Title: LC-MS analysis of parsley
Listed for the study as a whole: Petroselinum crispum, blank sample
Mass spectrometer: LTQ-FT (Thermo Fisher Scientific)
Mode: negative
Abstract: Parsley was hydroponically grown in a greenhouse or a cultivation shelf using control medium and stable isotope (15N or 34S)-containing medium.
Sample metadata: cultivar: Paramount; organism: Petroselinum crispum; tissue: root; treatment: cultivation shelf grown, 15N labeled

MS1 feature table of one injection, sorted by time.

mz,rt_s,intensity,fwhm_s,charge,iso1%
511.2393,2548,3.6e5,16,1,22
729.2237,2552,1.4e5,13,1,32
543.1719,2554,1.3e5,15,1,25
725.1924,2559,2.4e5,12,1,29
771.1984,2559,7.9e4,17,1,32
385.1140,2563,1.3e5,19,1,20
587.1981,2565,1.6e5,17,1,24
589.1772,2569,2.3e5,16,1,23
387.0933,2569,1.2e5,18,1,15
907.2899,2572,7.2e4,14,1,47
565.1920,2576,6.2e6,19,1,28
1085.3893,2576,7.7e5,15,1,59
649.2272,2576,1.1e5,19,1,33
1139.3856,2579,2.9e5,14,1,56
619.1873,2581,1.4e6,14,1,24
803.2407,2588,7.7e4,18,1,37
639.1565,2593,7.1e4,16,1,30
741.1879,2607,1.8e5,14,1,30
619.1868,2611,1.5e6,16,1,23
573.1827,2611,1.0e5,16,1,24
1239.3873,2611,7.7e4,14,1,56
687.2290,2614,1.1e5,16,1,34
877.2766,2616,3.2e5,13,1,43
535.1821,2620,1.0e5,17,1,22
581.1876,2620,1.0e5,17,1,27
509.2239,2625,1.4e5,13,1,22
669.2026,2631,4.9e5,13,1,26
579.1717,2631,2.1e5,15,1,24
947.2722,2631,9.0e4,13,1,42
533.1664,2631,8.0e4,17,1,24
811.2347,2633,7.9e4,15,1,46
277.0613,2635,3.6e5,17,1,11
555.1299,2638,2.6e5,20,1,26
833.3132,2638,7.4e4,18,1,41
567.1350,2646,5.1e5,22,1,23
675.1772,2656,1.1e5,20,1,25
661.1801,2669,1.2e5,18,1,28
687.2134,2669,7.2e4,16,1,33
451.1243,2673,3.0e5,15,1,20
497.1298,2676,1.4e5,15,1,19
